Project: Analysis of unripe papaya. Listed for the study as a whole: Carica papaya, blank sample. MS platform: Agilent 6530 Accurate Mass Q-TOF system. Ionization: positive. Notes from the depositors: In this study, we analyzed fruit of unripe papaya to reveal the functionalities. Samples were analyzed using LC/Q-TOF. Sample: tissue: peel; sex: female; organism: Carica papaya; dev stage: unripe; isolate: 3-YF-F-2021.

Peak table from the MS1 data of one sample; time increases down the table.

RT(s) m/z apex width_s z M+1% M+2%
486 172.973 1.5e3 9 - - -
487 139.964 1.8e3 4 - - -
488 959.964 1.8e3 20 - - -
488 175.016 1.3e3 14 - - -
488 98.977 1.3e3 4 - - -
488 159.970 1.2e3 4 - - -
489 140.955 2.2e3 7 - - -
491 200.001 1.8e3 2 - - -
491 159.966 1.4e3 3 - - -
491 111.984 1.6e3 18 - - -
492 176.028 1.2e3 4 - - -
492 172.974 1.3e3 3 - - -
494 249.995 1.9e3 15 - - -
494 98.982 1.2e3 1 - - -
494 131.930 1.2e3 6 - - -
494 99.928 1.3e3 3 - - -
495 129.970 1.2e3 17 - - -
495 694.137 1.2e3 7 - - -
495 182.982 3.1e3 33 - - -
495 116.978 1.2e3 7 - - -
495 98.975 1.2e3 3 - - -
497 111.984 1.6e3 51 - - -
497 172.970 1.4e3 6 - - -
497 139.965 1.9e3 10 - - -
497 100.934 1.4e3 4 - - -
498 131.927 1.3e3 2 - - -
498 143.959 1.4e3 5 - - -
499 159.970 1.4e3 11 - - -
499 176.931 2.1e3 3 - - -
501 249.995 2.2e3 26 - - -
503 176.029 1.4e3 2 - - -
503 100.935 1.3e3 11 - - -
503 122.053 2.9e3 20 - - -
504 172.973 1.4e3 8 - - -
508 186.960 1.7e3 7 - - -
508 159.969 1.3e3 11 - - -
509 114.982 1.7e3 26 - - -
509 959.964 2.1e3 20 - - -
510 142.962 2.1e3 46 - - -
510 139.966 2.0e3 8 - - -
